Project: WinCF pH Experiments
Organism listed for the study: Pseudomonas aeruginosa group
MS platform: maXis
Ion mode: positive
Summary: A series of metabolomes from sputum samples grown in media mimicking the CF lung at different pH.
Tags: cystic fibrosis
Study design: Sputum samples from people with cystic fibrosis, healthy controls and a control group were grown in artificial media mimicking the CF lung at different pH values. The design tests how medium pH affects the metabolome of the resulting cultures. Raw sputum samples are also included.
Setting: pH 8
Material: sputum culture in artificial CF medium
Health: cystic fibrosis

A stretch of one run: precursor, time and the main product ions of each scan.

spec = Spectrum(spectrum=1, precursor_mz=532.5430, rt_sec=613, peaks=[(109.099, 444), (123.042, 302), (124.085, 431), (138.109, 316), (242.940, 298), (255.053, 329), (291.246, 320), (321.236, 280), (530.449, 524), (532.541, 1000)])

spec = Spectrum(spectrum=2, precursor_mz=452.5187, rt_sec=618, peaks=[(95.099, 218), (124.088, 157), (156.178, 136), (228.268, 157), (242.291, 164), (349.248, 143), (349.316, 136), (351.292, 136), (406.304, 141), (452.518, 1000)])

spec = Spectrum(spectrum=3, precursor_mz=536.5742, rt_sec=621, peaks=[(254.280, 95), (281.048, 58), (282.315, 78), (283.318, 53), (299.057, 74), (300.061, 76), (301.056, 50), (520.578, 48), (534.559, 51), (536.574, 1000)])

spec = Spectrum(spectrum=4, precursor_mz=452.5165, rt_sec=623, peaks=[(91.058, 104), (109.100, 177), (123.115, 104), (150.126, 140), (256.064, 99), (350.385, 100), (359.055, 102), (367.732, 107), (450.498, 118), (452.519, 1000)])

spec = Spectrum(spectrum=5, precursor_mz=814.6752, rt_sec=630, peaks=[(184.072, 1000), (184.096, 239), (252.262, 242), (264.267, 340), (339.285, 276), (616.601, 333), (617.611, 308), (634.615, 310), (635.612, 211), (796.665, 203)])

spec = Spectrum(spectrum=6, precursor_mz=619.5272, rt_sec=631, peaks=[(97.102, 193), (109.099, 156), (124.042, 153), (147.124, 160), (256.261, 225), (277.213, 153), (286.320, 168), (509.286, 221), (617.524, 185), (619.527, 1000)])

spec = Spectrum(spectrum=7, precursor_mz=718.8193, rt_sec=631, peaks=[(184.074, 560), (339.280, 141), (438.504, 272), (438.918, 133), (575.502, 1000), (576.503, 337), (577.518, 506), (578.531, 215), (716.635, 136), (718.815, 408)])

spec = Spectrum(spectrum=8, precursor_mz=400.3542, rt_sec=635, peaks=[(158.149, 102), (172.131, 107), (176.152, 104), (181.082, 129), (230.148, 113), (255.123, 109), (290.284, 107), (316.286, 127), (345.159, 117), (400.358, 1000)])

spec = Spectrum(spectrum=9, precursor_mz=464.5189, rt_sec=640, peaks=[(109.104, 225), (125.013, 153), (127.943, 167), (141.165, 256), (165.021, 160), (214.248, 284), (263.126, 183), (435.467, 232), (462.274, 160), (464.518, 1000)])

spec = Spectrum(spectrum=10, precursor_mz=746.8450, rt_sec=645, peaks=[(184.070, 359), (189.165, 148), (198.217, 133), (205.107, 171), (334.215, 156), (603.527, 232), (605.539, 171), (619.532, 141), (744.830, 344), (746.845, 1000)])

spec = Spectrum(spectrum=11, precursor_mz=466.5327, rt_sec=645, peaks=[(165.133, 99), (177.169, 106), (241.213, 135), (244.265, 119), (272.294, 137), (425.452, 143), (435.473, 118), (450.498, 127), (464.516, 412), (466.532, 1000)])

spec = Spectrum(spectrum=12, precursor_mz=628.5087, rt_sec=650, peaks=[(125.135, 72), (126.073, 78), (239.267, 76), (247.244, 78), (252.280, 76), (272.303, 72), (494.540, 110), (560.519, 1000), (561.518, 249), (561.581, 120)])

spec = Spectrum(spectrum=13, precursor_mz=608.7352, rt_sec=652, peaks=[(149.060, 194), (239.124, 341), (254.311, 189), (268.332, 195), (282.345, 1000), (285.048, 176), (355.107, 459), (356.111, 312), (415.080, 247), (520.630, 332)])

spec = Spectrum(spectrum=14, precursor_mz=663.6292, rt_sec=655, peaks=[(282.352, 103), (495.397, 858), (496.402, 304), (551.474, 1000), (552.478, 506), (553.478, 115), (607.556, 552), (608.558, 231), (661.780, 102), (663.626, 165)])

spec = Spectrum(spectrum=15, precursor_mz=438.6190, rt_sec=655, peaks=[(109.106, 987), (122.105, 947), (161.110, 1000), (166.168, 658), (167.092, 737), (190.180, 803), (226.125, 671), (239.163, 724), (339.326, 658), (373.246, 869)])

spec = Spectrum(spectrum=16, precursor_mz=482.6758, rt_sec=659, peaks=[(97.129, 66), (179.118, 52), (361.282, 51), (437.345, 53), (449.759, 74), (463.053, 52), (464.656, 59), (466.671, 72), (480.661, 115), (482.674, 1000)])

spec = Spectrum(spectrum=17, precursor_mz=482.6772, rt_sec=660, peaks=[(68.088, 71), (123.153, 80), (181.144, 77), (281.286, 86), (319.777, 74), (464.656, 260), (465.666, 79), (480.659, 160), (480.730, 94), (482.678, 1000)])

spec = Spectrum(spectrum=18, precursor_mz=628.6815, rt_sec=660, peaks=[(99.125, 62), (123.158, 64), (397.404, 76), (436.943, 80), (560.674, 1000), (560.741, 73), (561.675, 510), (562.091, 59), (562.682, 123), (571.677, 59)])

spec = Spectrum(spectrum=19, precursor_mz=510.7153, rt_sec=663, peaks=[(124.148, 83), (219.779, 66), (249.903, 74), (464.667, 91), (478.669, 75), (492.701, 104), (507.901, 88), (508.736, 1000), (508.824, 87), (510.718, 792)])

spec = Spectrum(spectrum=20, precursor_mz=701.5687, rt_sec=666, peaks=[(166.127, 148), (184.114, 1000), (247.248, 129), (345.278, 133), (445.430, 124), (506.415, 131), (538.681, 122), (562.641, 120), (685.590, 118), (701.565, 287)])

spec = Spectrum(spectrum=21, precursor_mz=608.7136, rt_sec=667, peaks=[(268.317, 137), (282.333, 1000), (283.336, 320), (284.313, 198), (296.352, 102), (310.372, 101), (492.585, 159), (520.620, 382), (605.626, 173), (608.713, 171)])

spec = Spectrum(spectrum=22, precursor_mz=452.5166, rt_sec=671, peaks=[(95.019, 29), (228.234, 30), (228.263, 41), (230.244, 35), (242.280, 49), (254.284, 39), (258.277, 44), (319.945, 30), (436.488, 36), (452.518, 1000)])

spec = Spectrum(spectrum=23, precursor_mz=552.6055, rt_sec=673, peaks=[(226.250, 309), (254.282, 1000), (268.298, 222), (270.277, 207), (282.315, 609), (283.315, 284), (311.292, 241), (464.518, 409), (550.626, 823), (552.611, 205)])

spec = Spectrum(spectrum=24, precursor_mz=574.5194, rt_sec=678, peaks=[(110.117, 133), (134.091, 111), (139.093, 103), (155.112, 113), (284.295, 113), (292.229, 109), (315.005, 111), (430.229, 103), (571.514, 133), (574.518, 1000)])

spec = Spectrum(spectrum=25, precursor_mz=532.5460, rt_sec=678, peaks=[(133.103, 146), (190.989, 137), (264.268, 309), (265.269, 135), (276.229, 155), (312.991, 135), (417.352, 146), (429.335, 133), (489.387, 155), (532.543, 1000)])

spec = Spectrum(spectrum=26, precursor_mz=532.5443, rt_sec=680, peaks=[(111.119, 141), (124.086, 210), (149.026, 123), (252.271, 130), (253.935, 150), (264.269, 467), (470.432, 132), (487.190, 125), (530.554, 183), (532.545, 1000)])

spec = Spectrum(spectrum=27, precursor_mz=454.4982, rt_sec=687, peaks=[(133.000, 155), (162.050, 177), (198.220, 180), (199.142, 199), (202.245, 194), (226.247, 157), (228.269, 188), (282.313, 214), (452.516, 820), (454.494, 1000)])

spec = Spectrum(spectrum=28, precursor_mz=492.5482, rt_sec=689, peaks=[(124.095, 84), (242.245, 71), (254.287, 88), (268.304, 73), (270.321, 88), (353.866, 81), (446.362, 81), (478.540, 119), (490.493, 138), (492.551, 1000)])

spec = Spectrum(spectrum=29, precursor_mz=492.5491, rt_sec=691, peaks=[(166.098, 80), (178.163, 89), (241.203, 79), (254.281, 148), (267.123, 89), (270.309, 82), (489.376, 92), (490.493, 114), (490.597, 79), (492.550, 1000)])

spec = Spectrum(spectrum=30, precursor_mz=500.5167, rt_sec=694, peaks=[(135.114, 163), (161.132, 113), (162.997, 127), (179.101, 115), (231.093, 117), (245.270, 136), (254.276, 308), (283.313, 115), (497.540, 471), (500.518, 1000)])

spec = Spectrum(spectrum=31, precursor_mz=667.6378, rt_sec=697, peaks=[(252.267, 299), (253.289, 156), (254.285, 198), (264.268, 1000), (264.316, 152), (265.269, 503), (282.279, 481), (283.279, 196), (286.319, 164), (631.623, 176)])

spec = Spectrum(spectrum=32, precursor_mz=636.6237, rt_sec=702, peaks=[(125.137, 129), (250.254, 327), (252.270, 262), (264.266, 1000), (265.268, 252), (282.278, 512), (282.311, 174), (337.270, 201), (339.285, 225), (510.557, 187)])

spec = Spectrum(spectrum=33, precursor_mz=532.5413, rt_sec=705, peaks=[(90.976, 131), (123.117, 129), (137.104, 144), (261.111, 129), (369.358, 131), (400.429, 131), (485.394, 150), (529.554, 170), (530.523, 140), (532.544, 1000)])

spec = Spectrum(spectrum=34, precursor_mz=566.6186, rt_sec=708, peaks=[(226.251, 225), (254.282, 302), (268.297, 219), (282.313, 1000), (283.317, 412), (492.546, 227), (510.565, 441), (511.563, 202), (520.579, 334), (566.618, 246)])

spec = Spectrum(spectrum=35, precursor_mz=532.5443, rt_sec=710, peaks=[(162.997, 95), (299.067, 100), (324.305, 104), (437.424, 103), (503.531, 132), (506.314, 114), (529.499, 103), (529.546, 194), (530.508, 132), (532.542, 1000)])

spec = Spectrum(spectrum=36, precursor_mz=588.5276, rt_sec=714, peaks=[(165.166, 58), (205.083, 53), (307.299, 46), (308.289, 147), (325.318, 84), (333.067, 55), (345.275, 47), (586.526, 59), (586.587, 51), (588.524, 1000)])

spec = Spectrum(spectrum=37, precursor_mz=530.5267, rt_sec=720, peaks=[(119.091, 174), (124.090, 207), (133.085, 246), (252.970, 177), (405.926, 180), (482.401, 207), (494.067, 210), (528.541, 1000), (528.614, 203), (530.530, 948)])

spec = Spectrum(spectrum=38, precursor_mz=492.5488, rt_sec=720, peaks=[(113.063, 100), (162.995, 79), (227.265, 84), (242.287, 92), (254.278, 84), (268.311, 98), (282.312, 83), (478.332, 82), (490.534, 92), (492.549, 1000)])

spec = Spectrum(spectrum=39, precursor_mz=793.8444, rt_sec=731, peaks=[(146.977, 106), (331.210, 109), (375.223, 102), (441.683, 119), (506.417, 102), (508.542, 1000), (509.547, 446), (510.543, 180), (523.595, 371), (538.568, 112)])

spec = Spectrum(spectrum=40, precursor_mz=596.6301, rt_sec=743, peaks=[(226.250, 274), (254.281, 286), (268.299, 586), (282.311, 1000), (283.315, 283), (482.529, 352), (492.552, 426), (538.594, 531), (539.587, 283), (596.623, 345)])

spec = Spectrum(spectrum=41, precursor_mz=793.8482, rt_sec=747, peaks=[(124.088, 200), (133.085, 115), (175.099, 118), (481.307, 140), (494.563, 116), (508.547, 1000), (509.548, 422), (511.566, 138), (522.599, 233), (791.555, 147)])

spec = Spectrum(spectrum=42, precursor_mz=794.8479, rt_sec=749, peaks=[(185.076, 126), (198.990, 107), (286.307, 107), (482.537, 125), (494.554, 205), (495.572, 107), (508.544, 1000), (509.551, 478), (522.604, 112), (737.528, 108)])

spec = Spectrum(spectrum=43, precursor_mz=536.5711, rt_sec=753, peaks=[(254.283, 109), (255.283, 60), (268.295, 60), (282.274, 66), (282.313, 237), (283.314, 65), (492.543, 92), (533.543, 53), (534.550, 55), (536.570, 1000)])

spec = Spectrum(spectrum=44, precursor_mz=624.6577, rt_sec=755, peaks=[(252.262, 147), (254.280, 304), (256.235, 173), (264.268, 1000), (265.269, 333), (282.274, 221), (282.313, 281), (487.498, 153), (508.539, 237), (520.575, 256)])

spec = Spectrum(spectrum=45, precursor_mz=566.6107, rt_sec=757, peaks=[(254.279, 360), (282.314, 1000), (283.321, 256), (311.293, 147), (493.555, 166), (508.532, 192), (510.563, 421), (511.563, 147), (520.585, 275), (564.605, 221)])

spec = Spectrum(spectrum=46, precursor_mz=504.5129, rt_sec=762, peaks=[(124.089, 157), (124.106, 160), (139.127, 157), (163.096, 173), (258.293, 199), (284.296, 199), (363.727, 170), (371.253, 167), (385.352, 188), (504.508, 1000)])

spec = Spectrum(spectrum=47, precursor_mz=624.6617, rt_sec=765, peaks=[(252.265, 224), (254.284, 317), (255.290, 147), (264.267, 1000), (265.270, 305), (282.278, 474), (282.312, 334), (283.287, 144), (492.551, 131), (521.578, 162)])

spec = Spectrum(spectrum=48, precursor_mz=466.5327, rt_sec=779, peaks=[(112.120, 149), (192.999, 160), (216.933, 138), (226.253, 274), (242.285, 207), (244.263, 147), (275.165, 138), (409.969, 138), (450.517, 233), (466.529, 1000)])

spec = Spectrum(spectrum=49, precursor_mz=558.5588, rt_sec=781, peaks=[(120.986, 155), (136.004, 127), (162.052, 150), (176.071, 245), (263.282, 141), (293.246, 143), (358.146, 132), (500.344, 182), (553.054, 141), (558.561, 1000)])

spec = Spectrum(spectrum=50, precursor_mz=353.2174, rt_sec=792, peaks=[(124.085, 351), (124.110, 181), (125.000, 207), (148.085, 1000), (184.074, 440), (215.142, 154), (230.139, 914), (231.140, 164), (264.267, 438), (280.117, 160)])

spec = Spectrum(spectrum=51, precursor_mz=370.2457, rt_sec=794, peaks=[(124.087, 1000), (130.840, 146), (142.940, 108), (148.083, 103), (165.109, 139), (186.908, 143), (189.117, 117), (191.082, 117), (268.258, 105), (272.158, 182)])

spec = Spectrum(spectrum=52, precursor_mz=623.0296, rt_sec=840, peaks=[(170.066, 308), (204.976, 202), (302.196, 210), (385.285, 210), (393.960, 214), (434.746, 217), (517.322, 217), (540.001, 712), (541.003, 403), (623.030, 1000)])
